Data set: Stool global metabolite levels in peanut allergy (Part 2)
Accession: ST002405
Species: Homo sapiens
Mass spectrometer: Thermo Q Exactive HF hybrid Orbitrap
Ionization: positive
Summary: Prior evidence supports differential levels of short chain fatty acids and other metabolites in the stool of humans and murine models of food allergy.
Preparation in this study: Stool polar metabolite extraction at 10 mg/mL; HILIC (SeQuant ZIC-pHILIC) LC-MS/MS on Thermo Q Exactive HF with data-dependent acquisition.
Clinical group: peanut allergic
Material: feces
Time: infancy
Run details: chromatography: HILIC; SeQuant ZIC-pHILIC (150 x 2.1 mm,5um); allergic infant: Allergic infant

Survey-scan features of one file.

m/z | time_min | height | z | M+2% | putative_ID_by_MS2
186.0875 | 7.66 | 3.5e7 | 1 | 3 |
168.0659 | 7.66 | 5.0e6 | - | - | C8H10NO3+
359.1993 | 7.66 | 2.5e6 | 1 | - |
173.1289 | 7.66 | 1.2e6 | - | - |
426.1967 | 7.66 | 1.2e6 | 1 | - |
426.2005 | 7.66 | 1.2e6 | 1 | - |
132.1022 | 7.68 | 6.6e8 | 1 | - |
358.1973 | 7.68 | 4.4e7 | 1 | 1 | C16H28N3O6+
198.0876 | 7.68 | 1.5e7 | 1 | - |
244.1296 | 7.68 | 1.7e6 | 1 | 13 |
203.1031 | 7.68 | 1.5e6 | 1 | - |
339.1648 | 7.68 | 1.2e6 | - | - |
227.1028 | 7.71 | 6.9e7 | 1 | - |
261.1456 | 7.71 | 2.0e6 | 1 | - | C11H21N2O5+
132.0748 | 7.74 | 3.4e6 | - | - |
141.0357 | 7.74 | 2.6e6 | 1 | - |
261.1439 | 7.74 | 2.3e6 | 1 | - | C11H21N2O5+
141.0956 | 7.74 | 1.8e6 | - | - |
84.0451 | 7.77 | 2.8e6 | - | - |
232.1285 | 7.77 | 1.1e6 | - | - |
130.0502 | 7.80 | 1.4e8 | 1 | - |
226.1078 | 7.80 | 1.0e7 | - | - |
259.0930 | 7.80 | 8.1e6 | 1 | - | C10H15N2O6+
141.0357 | 7.80 | 4.5e6 | 1 | - |
171.0768 | 7.80 | 3.6e6 | - | - |
375.1747 | 7.80 | 1.1e6 | 1 | - |
141.0660 | 7.83 | 9.2e8 | 1 | - |
123.0556 | 7.83 | 7.6e7 | 1 | - |
142.0633 | 7.83 | 4.8e6 | - | - |
95.0610 | 7.83 | 4.2e6 | - | - |
81.0454 | 7.83 | 2.4e6 | - | - |
269.0894 | 7.83 | 1.4e6 | - | - |
375.1780 | 7.83 | 1.1e6 | 1 | - |
141.0962 | 7.86 | 3.7e6 | 1 | - |
146.0813 | 7.86 | 1.2e6 | - | - |
208.0608 | 7.88 | 8.4e6 | 1 | - | C10H10NO4+
141.0969 | 7.88 | 3.4e6 | 1 | - |
211.1083 | 7.88 | 3.4e6 | 1 | - | C10H15N2O3+
226.0682 | 7.88 | 2.1e6 | 1 | - |
204.0869 | 7.91 | 8.7e7 | 1 | - | C8H14NO5+
335.1821 | 7.91 | 5.5e6 | 1 | - |
162.0765 | 7.91 | 4.8e6 | - | - |
225.0990 | 7.91 | 2.0e6 | 1 | - |
226.0696 | 7.91 | 1.7e6 | 1 | - |
269.0870 | 7.91 | 1.2e6 | - | - |
406.1805 | 7.91 | 1.2e6 | 1 | - |
406.1846 | 7.91 | 1.1e6 | - | - |
130.0867 | 7.94 | 6.5e6 | 1 | - |
316.1237 | 7.94 | 6.5e6 | 1 | - |
335.1804 | 7.94 | 6.1e6 | 1 | - |
253.1290 | 7.94 | 3.3e6 | 1 | 2 |
186.0767 | 7.94 | 2.0e6 | - | - |
225.0977 | 7.94 | 1.5e6 | 1 | - |
291.1022 | 7.94 | 1.1e6 | 1 | - |
189.0875 | 7.97 | 4.8e6 | 1 | - |
159.0770 | 7.97 | 2.9e6 | 1 | - |
132.0750 | 7.97 | 2.8e6 | - | - |
112.0511 | 7.97 | 2.3e6 | - | - |
212.0954 | 7.97 | 2.0e6 | 1 | - | C7H18NO4S+
430.1944 | 7.97 | 1.4e6 | 1 | - |
184.0645 | 7.97 | 1.1e6 | - | - |
86.0971 | 7.99 | 6.0e7 | 1 | - |
189.0873 | 7.99 | 3.2e6 | 1 | - |
253.1303 | 7.99 | 2.6e6 | - | - |
159.0768 | 7.99 | 2.1e6 | 1 | - |
175.1082 | 7.99 | 2.0e6 | 1 | - |
430.1903 | 7.99 | 1.5e6 | 1 | - |
139.1193 | 8.06 | 1.8e7 | - | - |
132.0746 | 8.06 | 2.8e6 | - | - |
280.1380 | 8.06 | 1.9e6 | 1 | - | C11H22NO7+
266.1237 | 8.06 | 1.4e6 | 1 | - | C11H16N5O3+
132.1309 | 8.06 | 1.1e6 | - | - |
198.0765 | 8.08 | 6.5e6 | - | - |
154.0502 | 8.08 | 2.0e6 | 1 | - |
280.1402 | 8.08 | 1.7e6 | - | - | C11H22NO7+
266.1258 | 8.08 | 1.5e6 | 1 | - | C11H16N5O3+
92.1110 | 8.08 | 1.1e6 | - | - |
118.0867 | 8.11 | 6.8e7 | 1 | - |
252.1093 | 8.11 | 3.4e6 | 1 | - | C10H14N5O3+
144.0659 | 8.11 | 1.7e6 | - | - |
132.1299 | 8.11 | 1.5e6 | - | - |
150.0913 | 8.14 | 1.1e6 | - | - |
150.0251 | 8.17 | 1.6e6 | - | - |
150.0586 | 8.23 | 3.4e8 | 1 | 5 | Methionine, C5H11NO2S [M+H]+
161.0923 | 8.23 | 7.3e7 | 1 | - |
104.0534 | 8.23 | 7.3e6 | 1 | - |
182.0816 | 8.23 | 5.7e6 | 1 | - |
133.0320 | 8.25 | 2.6e7 | 1 | 2 |
88.0764 | 8.25 | 2.3e7 | 1 | - |
156.0724 | 8.25 | 1.9e7 | 1 | 2 |
151.0582 | 8.25 | 1.5e6 | - | - |
150.0921 | 8.28 | 1.6e6 | 1 | - |
205.0975 | 8.31 | 8.8e7 | 1 | - |
188.0709 | 8.31 | 1.8e7 | 1 | - |
284.0977 | 8.31 | 4.4e6 | 1 | - | C9H18NO9+
184.0610 | 8.36 | 2.4e6 | - | - |
230.1139 | 8.39 | 1.3e7 | 1 | - |
184.0722 | 8.39 | 2.1e6 | - | - |
216.0984 | 8.41 | 1.8e7 | 1 | - |
157.0611 | 8.41 | 1.6e7 | 1 | 1 |
199.0718 | 8.43 | 1.3e6 | 1 | - | C8H11N2O4+
138.0553 | 8.47 | 7.4e6 | 1 | - | C7H8NO2+
191.1029 | 8.49 | 2.4e7 | 1 | - | C7H15N2O4+
236.1133 | 8.49 | 4.5e6 | - | - | C9H18NO6+
217.1187 | 8.54 | 1.9e7 | - | - |
154.0502 | 8.54 | 1.6e7 | 1 | - |
222.0975 | 8.54 | 9.7e6 | 1 | 2 | C8H16NO6+
204.0872 | 8.54 | 8.3e6 | - | - |
161.0815 | 8.54 | 2.2e6 | 1 | - |
100.0763 | 8.56 | 1.6e6 | - | - |
187.1081 | 8.59 | 1.1e7 | 1 | - |
221.0926 | 8.61 | 8.5e6 | - | - |
241.1552 | 8.61 | 2.3e6 | - | - | C12H21N2O3+
153.0412 | 8.61 | 1.6e6 | - | - |
218.1029 | 8.61 | 1.1e6 | - | - |
190.0826 | 8.65 | 1.5e7 | 1 | - |
131.0456 | 8.65 | 1.7e6 | - | - |
243.1093 | 8.65 | 1.7e6 | 1 | 5 |
244.0934 | 8.65 | 1.6e6 | 1 | 8 |
200.1035 | 8.65 | 1.2e6 | 1 | - |
231.0980 | 8.70 | 5.5e6 | 1 | - |
173.0562 | 8.70 | 2.9e6 | 1 | - |
256.1296 | 8.73 | 4.6e6 | 1 | - | C11H18N3O4+
267.1094 | 8.73 | 2.5e6 | 1 | - | C11H15N4O4+
162.1129 | 8.73 | 2.2e6 | 1 | - |
174.1130 | 8.73 | 2.1e6 | 1 | - | C8H16NO3+
127.0506 | 8.75 | 2.1e7 | 1 | - |
204.1348 | 8.75 | 2.4e6 | 1 | - |
263.1607 | 8.78 | 2.3e6 | 1 | - | C11H23N2O5+
176.0921 | 8.83 | 6.7e6 | 1 | 2 | C7H13NO4 [M+H]+
160.0971 | 8.85 | 1.4e7 | 1 | - |
221.1135 | 8.85 | 1.0e7 | 1 | 1 |
212.0954 | 8.85 | 9.2e6 | - | - |
203.1031 | 8.85 | 5.0e6 | 1 | - |
177.0874 | 8.85 | 4.4e6 | 1 | - | C6H13N2O4+
188.0922 | 8.85 | 3.5e6 | 1 | - |
152.0571 | 8.85 | 3.0e6 | - | - |
189.1239 | 8.85 | 1.4e6 | 1 | - |
148.0973 | 8.85 | 1.2e6 | - | - |
268.1029 | 8.88 | 3.1e7 | 1 | - |
104.0712 | 8.88 | 2.7e6 | - | - |
273.0583 | 8.88 | 1.3e6 | 1 | - |
164.0922 | 8.92 | 2.4e6 | 1 | - |
118.0631 | 8.95 | 1.0e6 | - | - |
368.1541 | 9.00 | 1.1e6 | 1 | 7 |
130.0865 | 9.02 | 6.1e7 | 1 | - |
170.0926 | 9.02 | 1.2e7 | 1 | - |
184.0608 | 9.02 | 9.2e6 | 1 | - |
227.1142 | 9.02 | 1.6e6 | 1 | - |
84.0815 | 9.04 | 1.3e6 | - | - |
118.1102 | 9.08 | 2.2e6 | 1 | - |
118.1093 | 9.10 | 2.3e6 | 1 | - |
246.1091 | 9.10 | 2.1e6 | 1 | - | C9H16N3O5+
118.0867 | 9.13 | 5.1e8 | 1 | - |
72.0816 | 9.13 | 3.2e7 | 1 | - |
124.1004 | 9.13 | 1.4e7 | - | - |
246.1077 | 9.13 | 2.2e6 | 1 | - | C9H16N3O5+
119.0839 | 9.13 | 1.1e6 | - | - |
146.0813 | 9.15 | 5.9e7 | 1 | - |
218.1028 | 9.18 | 2.1e6 | 1 | - |
217.1549 | 9.20 | 2.8e7 | 1 | - |
147.0767 | 9.20 | 5.1e6 | 1 | - |
115.0508 | 9.20 | 2.7e6 | - | - |
118.0635 | 9.20 | 2.5e6 | - | - |
133.0610 | 9.23 | 1.3e7 | 1 | - |
244.1284 | 9.23 | 1.8e6 | 1 | 3 |
118.0642 | 9.23 | 1.2e6 | - | - |
116.0933 | 9.23 | 1.0e6 | - | - |
244.1300 | 9.25 | 1.8e6 | 1 | 3 |
211.0717 | 9.29 | 1.2e7 | 1 | - |
279.1021 | 9.29 | 1.5e6 | 1 | - | gamma-Glutamylmethionine, C10H18N2O5S [M+H]+
116.0496 | 9.29 | 1.1e6 | - | - |
261.1445 | 9.31 | 6.8e6 | 1 | - |
279.0998 | 9.31 | 1.5e6 | 1 | - | gamma-Glutamylmethionine, C10H18N2O5S [M+H]+
506.2331 | 9.31 | 1.2e6 | 1 | - |
182.0926 | 9.34 | 8.9e6 | 1 | 1 | C8H12N3O2+
116.0932 | 9.34 | 3.1e6 | - | - |
116.0478 | 9.34 | 2.6e6 | - | - |
245.1498 | 9.36 | 9.0e6 | 1 | - | C11H21N2O4+
148.0972 | 9.36 | 3.3e6 | 1 | - |
203.1395 | 9.36 | 2.7e6 | 1 | - | C9H19N2O3+
218.1138 | 9.36 | 2.3e6 | 1 | - |
116.0710 | 9.41 | 7.5e8 | 1 | - |
70.0660 | 9.41 | 1.2e7 | 1 | - |
146.1178 | 9.41 | 9.1e6 | 1 | - |
231.1344 | 9.41 | 3.4e6 | 1 | - | C10H19N2O4+
202.0714 | 9.41 | 1.2e6 | - | - |
122.0847 | 9.44 | 4.9e7 | - | - |
116.0941 | 9.44 | 3.7e6 | 1 | - |
117.0684 | 9.44 | 1.8e6 | - | - |
116.0933 | 9.46 | 3.5e6 | 1 | - |
202.0715 | 9.49 | 1.3e6 | 1 | - |
158.0926 | 9.51 | 3.3e7 | 1 | - |
189.1236 | 9.51 | 1.2e7 | 1 | - |
241.1549 | 9.51 | 9.0e6 | 1 | - | C12H21N2O3+
116.0489 | 9.51 | 3.0e6 | - | - |
192.0870 | 9.54 | 3.8e6 | 1 | - |
170.0927 | 9.54 | 3.2e6 | 1 | - |
116.0484 | 9.58 | 2.7e6 | - | - |
123.0445 | 9.58 | 1.2e6 | - | - |
